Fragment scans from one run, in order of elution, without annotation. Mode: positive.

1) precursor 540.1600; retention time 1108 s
281.9795 3
283.0139 14
284.0168 5
285.0238 6
506.1060 4
507.0678 47
523.0479 100

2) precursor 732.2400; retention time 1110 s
183.9571 54
236.9976 13
239.0976 4
682.9981 100

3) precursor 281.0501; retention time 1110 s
123.0758 27
149.0326 8
153.0402 9
155.1582 9
165.1337 25
205.2577 17
207.1835 100
221.1308 21
245.2081 23
261.1020 10
263.2411 52
265.0573 20
267.0408 69
268.0323 16

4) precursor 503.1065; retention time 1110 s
147.0657 26
149.0448 100
167.0555 14
221.0844 24
239.0952 9
281.0512 84
299.0617 60
326.9659 26
341.0175 21
344.9764 36
359.0287 17
415.0370 49

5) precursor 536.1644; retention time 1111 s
147.0657 13
149.0449 53
167.0555 7
221.0845 15
223.0639 11
239.0950 4
281.0514 100
299.0619 76
326.9664 12
341.0179 15
344.9768 17
359.0291 12
415.0372 56
503.1078 4

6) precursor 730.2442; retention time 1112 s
184.0789 26
237.0803 19
311.2190 4
681.1118 100

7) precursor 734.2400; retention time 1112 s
184.0261 94
184.9657 23
237.1345 4
239.1089 5
685.0226 100

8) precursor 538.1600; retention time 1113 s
147.0656 26
149.0448 85
151.0415 28
281.0512 84
282.0513 37
283.0486 100
299.0616 69
300.0622 32
301.0591 72
328.9630 21
343.0152 23
346.9740 26
361.0253 19
417.0346 95

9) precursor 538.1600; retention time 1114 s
281.0098 10
281.9743 4
282.9966 12
298.9905 3
505.0340 49
520.1669 8
521.0620 100

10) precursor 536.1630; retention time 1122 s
147.0656 14
149.0448 60
167.0555 7
221.0844 16
223.0636 11
225.0430 5
239.0952 4
281.0512 100
299.0616 74
326.9659 15
341.0176 13
344.9764 22
359.0287 12
415.0368 36

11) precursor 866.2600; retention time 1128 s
355.1383 100
356.1554 79
357.1447 66
429.1688 22
431.0762 22
445.1623 27
446.2375 21
447.1686 52
503.1031 24
504.1301 34
505.0789 28
808.6724 82
817.2681 86
831.1432 39

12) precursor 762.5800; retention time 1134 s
124.9998 4
184.0732 100
185.0768 45
186.0776 45
187.0812 10

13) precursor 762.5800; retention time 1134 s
184.0233 100
185.0113 50
186.0245 61
187.0196 16

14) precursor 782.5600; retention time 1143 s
183.9636 23
597.4061 4
598.3931 20
599.3948 8
721.5582 11
722.4077 100
723.3558 33

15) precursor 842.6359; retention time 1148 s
132.9858 4
146.9819 18
184.0731 100
237.1443 4
251.2461 4
260.3265 4
493.7814 4
496.5488 4
599.8396 4
637.5211 12
646.2684 4
659.5019 53
722.3452 4
740.0860 6

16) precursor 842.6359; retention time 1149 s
184.1168 8
659.4766 18
782.5413 4
783.4899 92
784.6590 100

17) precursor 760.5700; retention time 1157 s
184.0385 100
185.0228 29
186.0373 11

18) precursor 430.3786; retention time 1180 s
163.0707 11
164.0395 31
165.0316 100
166.0418 19
174.9856 6
191.1060 6
205.0490 39
219.0431 8
387.3442 9
401.3468 11
402.3351 10
411.3168 12
412.3665 13
430.3797 36

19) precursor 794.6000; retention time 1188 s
183.9963 83
184.9583 15
185.9949 4
526.2243 4
527.2297 7
611.4417 23
735.3644 100

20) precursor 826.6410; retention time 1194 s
184.0662 23
462.3726 14
464.3367 23
502.3074 9
546.3507 8
585.4050 7
643.5413 7
650.5615 6
765.9569 9
766.6318 15
767.4678 100
768.6443 60
792.7408 7
808.6065 20

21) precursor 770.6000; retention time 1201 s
184.0042 100
184.9868 24
186.0185 11

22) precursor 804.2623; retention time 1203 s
237.0242 30
311.0379 3
533.0179 5
754.1513 10
755.1064 100

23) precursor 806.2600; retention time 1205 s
223.0640 4
237.0793 100
238.0799 27
239.0757 25
311.0977 6
623.5023 3

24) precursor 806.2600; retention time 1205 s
236.9969 20
237.9766 7
238.9925 7
535.1130 3
747.4792 9
756.2206 19
757.0775 100

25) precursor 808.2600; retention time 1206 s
163.0601 4
184.0733 16
223.0643 3
237.0794 100
238.0798 49
239.0759 68
240.0771 14
241.0723 5
311.0979 4
312.0998 3
313.0955 5

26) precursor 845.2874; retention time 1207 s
184.0467 17
464.3265 5
550.3840 16
551.4506 9
612.0688 4
661.5244 8
662.4497 6
756.5518 6
757.6685 4
785.3620 100
786.4183 43
798.3367 4
813.4852 4
834.5370 5

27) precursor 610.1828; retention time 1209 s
147.0658 4
149.0450 16
221.0845 31
239.0953 10
266.9991 9
281.0515 20
285.0099 21
299.0620 14
344.9768 4
355.0702 100
400.9848 16
415.0372 11
418.9954 5

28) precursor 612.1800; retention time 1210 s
149.0449 24
221.0844 34
223.0808 13
239.0950 12
281.0512 17
283.0486 12
285.0099 19
287.0068 13
299.0620 12
355.0702 69
356.0706 47
357.0677 100
402.9825 17
417.0349 13

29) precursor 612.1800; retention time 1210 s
221.1036 4
281.0827 5
282.0960 3
283.0714 4
355.0992 64
356.1080 46
357.1008 100
373.1169 5
579.1089 8
595.1220 3

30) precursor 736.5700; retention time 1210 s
184.0733 100
185.0769 25
186.0776 10

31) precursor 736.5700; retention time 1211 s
184.0067 100
185.0101 25
185.9722 10

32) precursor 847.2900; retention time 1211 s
184.0706 66
501.6914 34
552.2840 69
613.3136 37
663.4803 42
665.0391 32
668.4878 28
756.4979 34
765.7553 26
787.5482 100
788.5177 55
800.9465 22
819.5859 22
835.5051 27

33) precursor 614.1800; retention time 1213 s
149.0447 17
221.0843 25
222.0849 11
223.0806 25
283.0486 17
287.0063 21
301.0589 15
355.0694 22
356.0703 27
357.0672 100
358.0676 45
359.0652 60
404.9802 14
419.0323 11

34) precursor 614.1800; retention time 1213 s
223.0471 4
282.9808 5
354.9905 19
356.0021 24
356.9890 100
357.9800 47
358.9744 67
373.0694 4
581.1064 9
597.0372 3

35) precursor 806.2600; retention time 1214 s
237.0794 100
238.0800 26
239.0758 24
311.0976 6
313.0958 3

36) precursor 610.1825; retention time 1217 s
147.0657 4
149.0449 16
221.0844 31
239.0950 9
266.9991 9
281.0512 19
285.0098 21
299.0618 13
344.9767 4
355.0700 100
400.9846 15
415.0370 11
418.9954 5

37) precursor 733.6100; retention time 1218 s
184.0732 100
185.0768 27
186.0776 10

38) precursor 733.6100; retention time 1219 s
184.0243 100
184.9947 30
186.0179 11
715.5736 16

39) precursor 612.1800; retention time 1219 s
149.0448 21
221.0843 35
223.0808 13
239.0954 11
281.0514 14
283.0486 14
285.0096 19
287.0069 14
299.0616 12
355.0697 58
356.0705 36
357.0675 100
402.9824 19
417.0351 13

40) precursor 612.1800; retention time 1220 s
221.1030 4
281.0788 3
354.9893 55
356.0240 39
356.9901 100
373.0745 4
579.1045 8

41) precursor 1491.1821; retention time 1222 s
731.4833 56
760.4717 93
774.4847 9
943.5116 100

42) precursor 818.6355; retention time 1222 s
184.0987 22
759.4192 19
760.6033 100

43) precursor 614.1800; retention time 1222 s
149.0451 22
221.0845 21
223.0804 23
283.0480 20
285.0099 12
287.0067 24
301.0580 13
355.0688 20
356.0693 27
357.0678 100
358.0677 44
359.0649 64
402.9803 13
404.9795 13

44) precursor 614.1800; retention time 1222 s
222.1154 3
223.1191 4
283.0981 6
355.1153 17
356.0460 29
357.0331 100
358.0414 43
359.0099 72
373.1100 4
374.3558 6
375.0766 4
581.0449 12
597.2101 3

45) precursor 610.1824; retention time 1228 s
147.0657 6
149.0448 24
221.0843 38
239.0952 13
266.9990 16
281.0511 24
285.0097 37
299.0616 18
326.9657 4
344.9764 6
355.0699 100
400.9843 22
415.0370 11
418.9948 7

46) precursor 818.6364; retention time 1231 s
184.0703 41
504.3426 33
505.4898 13
506.3789 19
526.3804 15
527.3856 15
552.4324 9
675.2877 10
676.1320 15
676.8816 26
677.5130 21
690.3256 11
759.6106 60
760.5704 100

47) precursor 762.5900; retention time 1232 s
184.0371 100
185.0295 27
186.0084 11

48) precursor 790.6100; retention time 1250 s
124.9997 4
184.0731 100
185.0768 41
186.0775 43
187.0811 9

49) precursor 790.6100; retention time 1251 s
183.9628 100
184.9725 46
185.9460 38
186.9767 8

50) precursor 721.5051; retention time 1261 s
184.0835 100
184.9257 31
280.2490 31
399.1034 16
578.5077 12
580.5515 14
591.5678 14
596.7906 18
597.5931 16
661.4956 14
663.4585 14
673.4163 7
703.9053 38
712.4578 11

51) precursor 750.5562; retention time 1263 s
146.9818 30
184.0734 100
185.0772 21
186.0782 7
387.2907 4
604.5385 7
625.5143 4
626.5202 12

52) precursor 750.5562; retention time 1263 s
183.9881 43
184.9990 10
361.2964 7
364.1951 15
387.2974 7
390.2213 25
392.2217 7
604.5651 5
609.5933 4
625.4617 70
626.4656 100
663.3806 12
707.5415 8
732.6229 10

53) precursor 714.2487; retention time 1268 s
206.9754 5
236.9935 100
311.0395 15
354.9957 7
371.0027 11
385.0357 5
445.0009 6
459.0934 5

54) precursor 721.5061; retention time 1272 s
184.0733 100
185.0769 26
186.0777 15

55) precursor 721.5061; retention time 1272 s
183.9515 100
184.9465 34
185.9663 15
479.3161 6
480.2460 5
597.4792 3

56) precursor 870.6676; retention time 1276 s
177.8816 3
184.0733 100
194.2201 3
254.0438 3
261.1440 3
261.1714 3
304.3492 4
424.2637 3
549.3900 3
630.5587 3
651.5038 4
669.4619 3
823.9050 3

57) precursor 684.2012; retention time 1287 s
149.0451 35
221.0848 50
225.0432 32
239.0955 16
281.0517 20
285.0101 20
341.0182 100
342.0186 22
355.0707 70
356.0710 16
359.0290 76
360.0293 16
400.9851 17
429.0891 41

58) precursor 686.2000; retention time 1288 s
149.0448 52
221.0844 67
225.0430 42
341.0175 94
342.0177 51
343.0153 100
355.0700 68
356.0707 37
357.0672 75
359.0285 68
360.0288 39
361.0261 76
429.0884 27
431.0866 56

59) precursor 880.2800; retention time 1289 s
163.0604 5
223.0638 4
237.0793 100
238.0798 26
239.0757 23
311.0975 6

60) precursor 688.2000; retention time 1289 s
149.0449 50
221.0845 46
223.0806 37
341.0182 34
342.0181 40
343.0155 100
344.0158 49
345.0139 36
357.0678 62
359.0339 32
361.0263 83
362.0267 38
363.0240 32
431.0866 33

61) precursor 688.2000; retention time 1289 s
341.9409 7
342.9350 20
343.9118 9
345.0003 8
354.9845 7
356.0076 11
356.9956 23
357.9525 10
358.9619 10
429.0045 15
430.0386 30
431.0052 100
432.0172 65
432.9853 83

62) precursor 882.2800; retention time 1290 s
163.0604 6
223.0637 4
237.0794 100
238.0800 45
239.0758 59
240.0771 12
241.0728 4
311.0977 5
312.0985 3
313.0944 5

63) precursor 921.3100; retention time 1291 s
490.4064 11
601.3459 9
627.4402 16
652.2742 17
767.8656 17
784.6461 8
805.4586 12
835.5892 100
836.4277 60
858.6236 9
860.5733 9
861.4133 55
863.5835 9
903.5908 21

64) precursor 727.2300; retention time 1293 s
305.0171 35
351.2690 17
364.3221 40
390.2493 19
391.1765 22
423.3438 15
467.3409 17
586.5234 44
652.6896 29
668.5753 42
691.6047 28
698.3724 35
709.6306 100
710.6899 39

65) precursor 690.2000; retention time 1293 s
149.0449 45
151.0416 39
223.0809 68
227.0400 42
343.0161 96
344.0159 89
345.0135 100
357.0681 68
358.0685 58
359.0649 97
361.0265 60
362.0262 59
363.0243 85
433.0875 59

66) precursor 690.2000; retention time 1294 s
343.0059 10
343.9146 9
345.0024 14
346.0805 6
357.0804 21
358.0748 10
359.0150 18
361.0722 9
430.0530 7
431.0337 35
432.0814 56
433.0471 100
433.9994 46
435.0912 49

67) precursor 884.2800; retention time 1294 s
237.0068 6
237.9786 5
239.0044 8
239.9757 4
611.0834 3
833.4039 4
835.0350 100

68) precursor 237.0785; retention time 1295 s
104.0806 100
108.9916 11
149.0187 18
162.1710 8
163.0434 9
171.1434 13
177.0059 9
179.1584 14
191.1024 6
201.0261 30
218.1881 8
219.2447 79
220.1854 11
223.0582 23

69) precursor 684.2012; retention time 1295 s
149.0450 30
207.0326 9
221.0846 48
225.0431 29
239.0952 16
281.0515 19
285.0101 19
299.0620 13
341.0180 100
355.0704 71
359.0290 78
400.9848 17
429.0887 43
475.0040 9

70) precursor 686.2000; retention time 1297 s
149.0450 61
221.0845 70
223.0811 27
225.0430 40
341.0179 83
342.0181 50
343.0158 100
355.0696 67
356.0709 36
357.0676 80
359.0285 86
360.0300 40
361.0262 78
431.0869 55

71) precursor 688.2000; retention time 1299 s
341.0857 6
342.0917 5
343.0530 18
343.9928 6
355.0612 11
357.0957 24
358.1748 11
359.0156 15
429.0948 19
430.0984 23
431.0622 100
432.1033 46
433.1368 89
449.1758 6

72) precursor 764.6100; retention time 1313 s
183.9763 100
184.9600 27
185.9837 10

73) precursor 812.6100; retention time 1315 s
183.9955 24
628.5164 18
629.5153 7
751.6215 11
752.5034 100
753.4535 32

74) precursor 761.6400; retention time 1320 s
183.9736 100
185.0185 28
185.9776 10
743.6503 17

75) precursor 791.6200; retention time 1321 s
124.9997 4
184.0732 100
185.0768 30
186.0775 20

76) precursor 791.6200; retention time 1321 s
183.9476 100
184.9514 29
185.9814 15
732.5421 3
781.8015 5

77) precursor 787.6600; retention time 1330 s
184.0253 100
185.0244 21
186.0149 8
769.5859 23

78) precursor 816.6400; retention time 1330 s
184.0014 100
185.0156 30
185.9974 11
515.7728 4
602.5172 4
757.5139 5
787.0057 4
797.5629 3
798.5388 5
807.6517 14

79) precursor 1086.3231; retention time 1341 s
266.9276 9
281.0208 21
281.9302 11
341.0592 23
354.9582 49
356.0298 27
371.1517 13
429.0065 51
430.0077 25
502.9866 37
504.0536 30
578.1259 10
1037.9657 100
1052.2701 29

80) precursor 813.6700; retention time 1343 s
183.9785 100
184.9926 28
186.0032 7
794.7586 6
795.6821 17
796.5173 5

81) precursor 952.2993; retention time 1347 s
237.0419 20
311.0309 3
607.0671 5
681.0734 11
903.0573 100

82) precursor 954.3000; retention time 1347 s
163.0604 5
223.0638 5
237.0794 100
238.0799 25
239.0759 20
311.0979 6

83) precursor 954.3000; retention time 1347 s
237.0095 18
238.0672 5
239.0321 4
682.1466 3
683.1302 8
903.6735 8
904.4608 25
905.1715 100

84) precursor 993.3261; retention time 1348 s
371.2074 27
681.4485 33
683.6381 33
783.6528 33
810.7121 20
853.6950 34
878.6886 20
879.6993 26
933.6818 32
934.6458 43
963.8206 21
974.8111 100
975.7219 82
976.5976 23

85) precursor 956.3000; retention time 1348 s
163.0607 6
223.0640 5
225.0595 3
237.0794 100
238.0797 42
239.0758 46
240.0768 9
311.0981 5

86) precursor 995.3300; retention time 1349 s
417.3228 44
585.3989 26
627.3530 23
649.5269 100
741.5164 85
763.6009 84
799.4124 21
810.7653 38
814.7269 20
859.8071 63
881.0200 15
907.8363 98
935.2323 86

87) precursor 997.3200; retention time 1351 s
448.6501 36
743.7185 38
766.5181 41
784.8644 91
854.3644 30
860.9136 36
883.0959 35
895.7216 40
909.4874 68
912.6185 43
937.8138 100
939.9175 45
979.0661 31
988.5107 45

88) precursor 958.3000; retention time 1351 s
236.9790 10
238.0548 5
239.0404 8
240.0258 3
685.1431 5
687.1203 3
907.2723 5
908.3722 34
909.1629 100

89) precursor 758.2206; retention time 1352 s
147.0657 15
149.0449 63
221.0845 50
225.0430 29
239.0952 16
281.0513 100
285.0099 13
299.0618 74
341.0178 70
344.9766 16
355.0701 48
359.0287 55
415.0370 60
429.0886 20

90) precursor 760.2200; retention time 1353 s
149.0448 93
221.0843 66
225.0430 37
281.0510 100
282.0517 41
283.0482 47
299.0616 72
301.0589 37
341.0174 58
343.0154 44
355.0699 39
359.0284 40
415.0363 37
417.0348 51

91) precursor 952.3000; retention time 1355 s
237.0588 21
311.0836 4
607.2471 3
681.1182 11
903.1542 100

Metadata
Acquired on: LTQ Velos ETD
Study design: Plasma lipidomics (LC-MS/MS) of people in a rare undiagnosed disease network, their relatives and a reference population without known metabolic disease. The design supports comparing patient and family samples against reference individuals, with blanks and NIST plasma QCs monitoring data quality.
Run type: pooled QC
Method: LC-MS/MS lipidomics positive mode
Data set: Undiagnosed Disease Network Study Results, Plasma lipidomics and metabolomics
